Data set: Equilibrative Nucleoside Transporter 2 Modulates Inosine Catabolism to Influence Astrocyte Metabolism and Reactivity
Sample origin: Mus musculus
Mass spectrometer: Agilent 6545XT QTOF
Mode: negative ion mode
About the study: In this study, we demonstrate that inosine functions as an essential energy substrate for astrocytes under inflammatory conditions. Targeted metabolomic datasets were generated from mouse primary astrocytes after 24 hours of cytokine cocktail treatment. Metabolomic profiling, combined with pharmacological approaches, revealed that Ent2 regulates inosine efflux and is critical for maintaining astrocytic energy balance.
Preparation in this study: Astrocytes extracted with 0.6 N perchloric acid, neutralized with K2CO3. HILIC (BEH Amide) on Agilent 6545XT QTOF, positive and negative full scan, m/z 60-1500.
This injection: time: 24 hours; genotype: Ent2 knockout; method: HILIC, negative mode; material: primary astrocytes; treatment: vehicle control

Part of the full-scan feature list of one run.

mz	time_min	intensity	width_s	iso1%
234.0	7.33	4.3e2	14	-
79.0	7.34	2.3e3	4	-
79.0	7.37	2.2e3	17	-
234.0	7.38	4.0e2	8	-
265.1	7.39	4.3e2	44	-
234.0	7.46	4.2e2	7	-
85.0	7.46	4.2e2	2	-
156.9	7.48	4.6e2	55	-
232.9	7.49	1.5e3	43	-
175.0	7.53	5.9e2	49	-
234.0	7.53	4.2e2	3	-
136.9	7.55	1.8e3	51	-
1239.9	7.59	6.3e2	3	-
1239.6	7.60	5.9e2	4	-
1240.1	7.60	4.0e2	2	-
79.0	7.67	1.7e3	6	-
234.0	7.75	4.3e2	7	-
197.0	7.83	1.7e3	82	-
79.0	7.84	1.6e3	20	-
85.0	7.85	5.2e2	22	-
234.0	8.03	5.7e2	50	-
79.0	8.14	1.5e3	7	-
197.0	8.16	1.9e3	17	-
167.0	8.18	3.8e2	14	-
79.0	8.23	1.4e3	5	-
80.9	8.25	3.8e2	40	-
194.9	8.27	8.4e2	232	-
79.0	8.32	1.3e3	10	-
87.0	8.36	8.7e2	122	-
197.0	8.43	1.8e3	17	-
79.0	8.49	1.3e3	2	-
191.0	8.53	9.7e2	161	-
111.0	8.55	6.2e2	74	-
79.0	8.57	1.5e3	12	-
156.9	8.59	6.6e2	81	-
435.1	8.62	1.1e3	37	-
175.0	8.66	7.7e2	239	-
303.5	8.68	4.2e2	4	-
416.1	8.69	4.1e2	7	-
85.0	8.70	5.8e2	83	-
477.7	8.77	3.9e2	7	-
116.9	8.78	4.5e2	5	-
121.0	8.80	2.1e3	10	-
197.0	8.82	1.9e3	18	-
167.0	8.84	4.7e2	189	-
173.0	8.86	1.0e4	242	-
119.0	8.89	3.0e3	356	-
683.3	8.89	1.2e3	17	-
174.0	8.89	8.9e2	237	-
79.0	8.90	9.2e2	4	-
197.0	8.91	2.1e3	14	-
116.9	8.91	3.7e2	3	-
136.9	8.92	2.3e3	237	-
95.0	8.92	2.2e3	268	-
154.9	8.95	8.1e3	234	-
79.0	8.97	1.1e3	3	-
155.9	8.99	9.0e2	228	-
79.0	9.07	1.0e3	8	-
179.0	9.07	5.6e2	297	-
197.0	9.12	1.9e3	67	-
79.0	9.14	1.0e3	3	-
79.0	9.21	1.0e3	11	-
79.0	9.39	1.1e3	4	-
79.0	9.44	1.1e3	3	-
303.5	9.45	4.3e2	20	-
79.0	9.47	1.1e3	7	-
79.0	9.62	1.2e3	6	-
260.1	9.67	4.0e2	20	-
463.1	9.68	4.7e2	26	-
79.0	9.71	1.0e3	2	-
62.0	9.72	3.9e2	31	-
79.0	9.75	1.2e3	6	-
477.7	9.86	4.8e2	44	-
478.1	9.87	4.3e2	35	-
489.4	9.87	4.0e2	8	-
79.0	9.89	1.1e3	5	-
233.0	9.90	4.1e2	14	-
77.0	9.91	1.0e4	325	-
120.0	9.91	3.8e2	6	-
463.0	9.93	4.2e2	6	-
467.0	9.96	3.7e2	10	-
260.1	9.99	3.9e2	11	-
120.0	10.03	4.3e2	15	-
79.0	10.07	1.0e3	12	-
66.0	10.07	4.5e2	36	-
97.0	10.17	4.0e2	59	-
469.1	10.18	4.6e2	18	-
79.0	10.21	1.1e3	7	-
79.0	10.28	8.2e2	2	-
467.0	10.28	3.7e2	7	-
111.0	10.29	3.9e2	26	-
120.0	10.30	4.3e2	4	-
79.0	10.31	9.6e2	5	-
463.1	10.31	4.3e2	19	-
197.0	10.36	1.7e3	10	-
466.9	10.36	4.0e2	34	-
85.0	10.44	4.2e2	8	-
120.0	10.45	4.2e2	9	-
467.3	10.46	3.8e2	9	-
79.0	10.47	1.0e3	14	-
463.0	10.49	4.3e2	6	-
197.0	10.51	1.7e3	9	-
463.0	10.57	3.9e2	8	-
197.0	10.61	1.8e3	9	-
176.9	10.61	4.9e2	232	-
120.0	10.61	4.1e2	7	-
79.0	10.65	8.1e2	2	-
78.0	10.71	7.5e2	82	-
463.0	10.71	4.2e2	5	-
79.0	10.73	8.9e2	5	-
489.4	10.73	4.2e2	57	-
120.0	10.75	4.4e2	3	-
197.0	10.78	1.7e3	7	-
396.9	10.80	4.1e2	30	-
463.0	10.81	4.2e2	8	-
471.4	10.84	4.2e2	5	-
463.0	10.86	4.9e2	6	-
120.0	10.87	4.8e2	9	-
80.9	10.90	3.9e2	10	-
456.1	10.91	4.2e2	15	-
281.5	10.93	4.2e2	4	-
463.1	10.98	5.0e2	8	-
197.0	11.00	1.8e3	26	-
456.2	11.05	4.3e2	11	-
232.9	11.06	2.3e3	234	-
237.6	11.07	4.0e2	8	-
467.1	11.15	4.8e2	40	-
463.0	11.15	4.7e2	4	-
79.0	11.20	7.0e2	4	-
121.0	11.21	2.3e3	187	-
462.7	11.24	4.4e2	34	-
79.0	11.25	9.1e2	3	-
120.0	11.25	5.1e2	14	-
79.0	11.29	1.0e3	15	-
292.9	11.29	8.5e2	159	-
463.1	11.29	7.1e2	9	-
120.0	11.30	5.8e2	4	-
434.1	11.30	3.8e2	3	-
396.9	11.32	7.2e2	11	-
97.0	11.32	4.6e2	14	-
237.6	11.32	4.3e2	42	-
460.1	11.34	4.5e2	10	-
466.8	11.34	4.1e2	30	-
425.6	11.34	3.7e2	3	-
372.1	11.35	4.8e2	94	-
163.1	11.35	4.1e2	25	-
451.7	11.36	4.8e2	9	-
337.9	11.37	4.8e2	28	-
120.0	11.38	7.5e2	4	-
257.0	11.38	7.0e2	166	-
335.9	11.38	5.2e2	18	-
360.9	11.39	5.0e2	20	-
336.9	11.40	1.8e3	25	-
396.9	11.40	6.4e2	5	-
265.1	11.40	9.9e2	182	-
234.0	11.40	6.4e2	97	-
395.1	11.40	3.9e2	7	-
544.1	11.40	3.8e2	18	-
258.9	11.41	7.3e2	40	-
381.7	11.41	4.2e2	23	-
463.0	11.42	6.0e2	3	-
208.0	11.42	5.8e2	65	-
404.1	11.43	4.0e2	42	-
436.1	11.44	7.8e2	49	-
301.0	11.44	4.6e2	17	-
307.6	11.44	3.9e2	6	-
197.0	11.45	1.4e3	46	-
120.0	11.45	6.4e2	3	-
282.7	11.45	4.4e2	23	-
608.1	11.45	5.4e2	98	-
281.5	11.45	5.2e2	53	-
426.6	11.45	4.1e2	36	-
396.4	11.46	3.9e2	8	-
189.0	11.47	8.9e2	129	-
489.7	11.47	6.5e2	48	-
544.4	11.47	6.0e2	55	-
259.6	11.48	1.6e3	52	-
463.1	11.48	7.0e2	3	-
251.0	11.48	5.2e2	40	-
233.0	11.48	4.5e2	111	-
416.1	11.49	5.6e2	108	-
347.1	11.49	4.4e2	16	-
550.8	11.49	4.1e2	24	-
281.1	11.49	4.0e2	45	-
467.0	11.50	7.6e2	24	-
303.5	11.50	7.0e2	59	-
260.1	11.50	6.4e2	45	-
120.0	11.50	6.3e2	3	-
455.9	11.50	4.7e2	27	-
489.1	11.50	4.7e2	66	-
445.1	11.50	4.0e2	18	-
426.1	11.50	7.8e2	38	-
462.7	11.50	5.6e2	13	-
471.3	11.50	4.0e2	3	-
164.0	11.51	2.0e3	63	-
467.3	11.51	6.1e2	8	-
462.9	11.52	6.8e2	6	-
347.1	11.52	4.4e2	19	-
463.4	11.52	4.0e2	12	-
272.1	11.53	5.5e2	34	-
